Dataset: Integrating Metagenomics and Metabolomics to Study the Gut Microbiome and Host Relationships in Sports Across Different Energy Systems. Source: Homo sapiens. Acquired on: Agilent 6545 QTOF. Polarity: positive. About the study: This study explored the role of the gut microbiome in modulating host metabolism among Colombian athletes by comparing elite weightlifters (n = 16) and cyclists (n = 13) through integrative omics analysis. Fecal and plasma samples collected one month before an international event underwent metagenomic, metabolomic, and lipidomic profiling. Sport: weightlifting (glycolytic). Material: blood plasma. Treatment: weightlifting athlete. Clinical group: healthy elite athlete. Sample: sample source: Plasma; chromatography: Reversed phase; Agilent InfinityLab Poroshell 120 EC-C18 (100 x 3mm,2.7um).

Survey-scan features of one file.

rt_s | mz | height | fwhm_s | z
39 | 996.134 | 1.9e3 | 4 | -
39 | 1012.107 | 1.7e3 | 3 | -
39 | 138.053 | 1.7e3 | 5 | -
39 | 211.070 | 1.3e3 | 6 | -
40 | 123.044 | 8.9e3 | 5 | -
40 | 136.076 | 8.2e3 | 5 | -
40 | 316.117 | 8.1e3 | 7 | -
40 | 119.049 | 5.5e3 | 3 | -
40 | 324.001 | 5.1e3 | 6 | -
40 | 990.129 | 4.2e3 | 5 | -
40 | 142.086 | 3.9e3 | 4 | -
40 | 698.036 | 3.0e3 | 5 | 1
40 | 203.103 | 2.6e3 | 10 | -
40 | 141.041 | 2.5e3 | 4 | -
40 | 264.988 | 2.3e3 | 7 | -
40 | 147.045 | 2.3e3 | 6 | -
40 | 146.045 | 2.2e3 | 10 | -
40 | 923.220 | 2.2e3 | 5 | 1
40 | 107.049 | 2.1e3 | 4 | -
40 | 937.206 | 2.0e3 | 4 | -
40 | 123.055 | 1.7e3 | 4 | -
40 | 355.011 | 1.4e3 | 6 | -
40 | 98.976 | 1.2e3 | 12 | -
41 | 676.054 | 8.1e3 | 6 | 1
41 | 116.071 | 6.6e3 | 12 | -
41 | 88.040 | 6.5e3 | 10 | -
41 | 134.045 | 6.5e3 | 10 | -
41 | 609.149 | 4.3e3 | 9 | 1
41 | 133.080 | 3.7e3 | 12 | -
41 | 130.050 | 3.1e3 | 14 | -
41 | 647.101 | 2.2e3 | 6 | -
41 | 133.101 | 2.2e3 | 11 | -
41 | 1005.084 | 2.1e3 | 6 | 1
41 | 287.055 | 2.1e3 | 5 | -
41 | 100.039 | 1.9e3 | 10 | -
41 | 342.015 | 1.7e3 | 10 | -
41 | 115.079 | 1.5e3 | 10 | -
41 | 225.055 | 1.3e3 | 5 | -
42 | 104.071 | 7.0e3 | 11 | -
42 | 901.238 | 6.2e3 | 8 | 1
42 | 294.133 | 6.0e3 | 11 | 1
42 | 915.227 | 4.1e3 | 6 | 1
42 | 133.091 | 3.3e3 | 11 | -
42 | 129.066 | 2.9e3 | 6 | -
42 | 143.081 | 2.1e3 | 15 | -
42 | 636.104 | 1.9e3 | 7 | -
42 | 351.013 | 1.3e3 | 10 | -
42 | 269.044 | 1.3e3 | 6 | -
43 | 349.018 | 3.6e3 | 12 | -
43 | 928.194 | 3.1e3 | 8 | 1
43 | 142.050 | 2.6e3 | 10 | -
43 | 872.185 | 2.4e3 | 8 | 1
43 | 641.107 | 2.3e3 | 8 | 1
43 | 289.061 | 1.4e3 | 24 | -
43 | 271.050 | 1.2e3 | 12 | -
44 | 187.071 | 8.8e3 | 14 | -
44 | 235.093 | 8.2e3 | 14 | -
44 | 243.006 | 5.3e3 | 24 | -
44 | 983.103 | 4.7e3 | 9 | 1
44 | 189.087 | 3.7e3 | 27 | -
44 | 97.076 | 2.6e3 | 11 | -
44 | 116.060 | 1.7e3 | 9 | -
44 | 637.106 | 1.3e3 | 5 | -
44 | 302.054 | 1.3e3 | 6 | -
44 | 760.035 | 1.2e3 | 18 | -
45 | 188.079 | 5.6e3 | 10 | -
45 | 231.055 | 1.8e3 | 7 | -
45 | 136.932 | 1.7e3 | 5 | -
45 | 102.083 | 1.6e3 | 10 | -
45 | 300.024 | 1.6e3 | 32 | -
45 | 111.092 | 1.3e3 | 24 | -
45 | 62.963 | 1.2e3 | 15 | -
46 | 98.984 | 7.3e3 | 17 | -
46 | 112.100 | 5.7e3 | 22 | -
46 | 99.092 | 1.9e3 | 18 | -
47 | 692.019 | 3.4e3 | 37 | -
47 | 640.108 | 2.9e3 | 11 | -
47 | 142.992 | 1.2e3 | 10 | -
48 | 114.997 | 7.8e3 | 4 | -
48 | 224.128 | 7.6e3 | 5 | 1
48 | 133.031 | 7.5e3 | 4 | -
48 | 113.034 | 6.1e3 | 3 | -
48 | 142.086 | 5.2e3 | 6 | -
48 | 145.049 | 4.7e3 | 6 | -
48 | 150.058 | 4.1e3 | 3 | -
48 | 119.035 | 3.8e3 | 6 | -
48 | 111.008 | 3.8e3 | 5 | -
48 | 110.035 | 3.7e3 | 3 | -
48 | 177.102 | 3.4e3 | 3 | -
48 | 130.086 | 3.3e3 | 3 | -
48 | 691.013 | 2.9e3 | 15 | -
48 | 171.022 | 1.9e3 | 17 | -
48 | 158.117 | 1.9e3 | 5 | -
48 | 229.999 | 1.6e3 | 34 | -
48 | 199.016 | 1.3e3 | 25 | -
48 | 258.030 | 1.3e3 | 15 | -
48 | 105.013 | 1.3e3 | 4 | -
48 | 115.979 | 1.2e3 | 13 | -
49 | 241.155 | 7.3e3 | 8 | 1
49 | 230.158 | 4.1e3 | 4 | -
49 | 113.963 | 3.1e3 | 5 | -
49 | 100.076 | 2.6e3 | 4 | -
49 | 174.076 | 2.0e3 | 7 | -
49 | 262.129 | 1.8e3 | 6 | -
50 | 527.084 | 7.6e3 | 4 | -
50 | 137.059 | 6.2e3 | 5 | -
50 | 117.057 | 4.4e3 | 6 | -
50 | 365.175 | 3.5e3 | 4 | -
50 | 96.052 | 3.4e3 | 4 | -
50 | 91.054 | 3.0e3 | 4 | -
50 | 105.044 | 3.0e3 | 3 | -
50 | 108.081 | 3.0e3 | 4 | -
50 | 329.095 | 2.9e3 | 3 | -
50 | 261.058 | 1.4e3 | 5 | -
52 | 174.008 | 2.1e3 | 37 | -
53 | 86.097 | 2.9e3 | 9 | -
53 | 344.014 | 1.4e3 | 22 | -
53 | 158.963 | 1.4e3 | 23 | -
54 | 108.045 | 8.6e3 | 5 | -
54 | 157.006 | 2.2e3 | 28 | -
55 | 276.145 | 3.7e3 | 5 | -
55 | 110.060 | 3.2e3 | 4 | -
55 | 257.114 | 1.8e3 | 4 | -
55 | 56.942 | 1.3e3 | 5 | -
56 | 317.116 | 2.3e3 | 4 | -
56 | 122.024 | 1.5e3 | 10 | -
56 | 769.195 | 1.3e3 | 6 | -
57 | 477.105 | 7.1e3 | 5 | 1
57 | 166.050 | 3.0e3 | 6 | -
57 | 318.059 | 1.7e3 | 10 | -
57 | 822.108 | 1.3e3 | 6 | -
57 | 302.053 | 1.2e3 | 23 | -
58 | 148.039 | 4.8e3 | 5 | -
58 | 693.024 | 2.0e3 | 29 | -
58 | 448.153 | 1.5e3 | 5 | -
58 | 647.021 | 1.3e3 | 31 | -
58 | 114.076 | 5.3e3 | 23 | -
59 | 159.065 | 2.3e3 | 7 | -
59 | 144.102 | 1.9e3 | 9 | -
60 | 85.028 | 1.9e3 | 6 | -
60 | 132.045 | 1.7e3 | 5 | -
61 | 262.165 | 6.0e3 | 6 | 1
61 | 247.109 | 1.9e3 | 16 | -
61 | 108.913 | 1.5e3 | 10 | -
62 | 113.107 | 1.8e3 | 6 | -
62 | 135.005 | 1.5e3 | 8 | -
63 | 293.131 | 8.4e3 | 24 | -
63 | 166.072 | 3.0e3 | 6 | -
64 | 171.021 | 1.5e3 | 13 | -
64 | 222.112 | 1.4e3 | 21 | -
64 | 152.071 | 1.2e3 | 11 | -
65 | 129.012 | 1.4e3 | 6 | -
67 | 90.903 | 1.8e3 | 15 | -
68 | 294.153 | 1.6e3 | 7 | -
68 | 152.058 | 1.4e3 | 4 | -
69 | 151.062 | 4.5e3 | 8 | -
69 | 98.961 | 2.2e3 | 17 | -
69 | 87.924 | 1.4e3 | 25 | -
69 | 271.076 | 1.2e3 | 9 | -
70 | 110.035 | 1.6e3 | 7 | -
70 | 161.078 | 1.4e3 | 6 | -
71 | 137.046 | 1.9e3 | 5 | -
72 | 119.090 | 1.3e3 | 6 | -
73 | 75.946 | 1.9e3 | 30 | -
75 | 97.953 | 1.7e3 | 5 | -
76 | 72.946 | 2.3e3 | 48 | -
76 | 367.150 | 1.4e3 | 6 | -
78 | 56.942 | 1.5e3 | 9 | -
79 | 136.076 | 3.8e3 | 6 | -
79 | 120.045 | 2.8e3 | 8 | -
79 | 192.065 | 1.2e3 | 6 | -
80 | 146.060 | 3.9e3 | 6 | -
80 | 112.051 | 2.1e3 | 8 | -
80 | 169.098 | 1.5e3 | 4 | -
81 | 174.055 | 1.8e3 | 6 | -
81 | 117.058 | 1.5e3 | 8 | -
82 | 346.009 | 7.3e3 | 8 | -
82 | 105.070 | 5.6e3 | 6 | -
82 | 79.054 | 3.0e3 | 7 | -
82 | 149.060 | 2.8e3 | 6 | -
83 | 102.046 | 8.7e3 | 6 | -
83 | 121.065 | 4.1e3 | 8 | -
83 | 511.088 | 4.0e3 | 5 | 1
83 | 104.077 | 2.7e3 | 6 | -
83 | 104.069 | 2.7e3 | 7 | -
83 | 104.049 | 1.3e3 | 10 | -
83 | 101.039 | 1.3e3 | 4 | -
84 | 121.105 | 5.2e3 | 8 | -
84 | 77.047 | 5.2e3 | 6 | -
84 | 107.060 | 1.7e3 | 8 | -
85 | 137.046 | 1.4e3 | 5 | -
87 | 160.085 | 7.4e3 | 17 | -
87 | 170.914 | 1.9e3 | 54 | -
88 | 290.160 | 1.3e3 | 9 | -
89 | 311.124 | 1.6e3 | 6 | -
89 | 67.998 | 1.5e3 | 6 | -
90 | 97.008 | 1.9e3 | 4 | -
90 | 165.055 | 1.7e3 | 7 | -
90 | 182.081 | 1.2e3 | 4 | -
91 | 156.975 | 1.3e3 | 15 | -
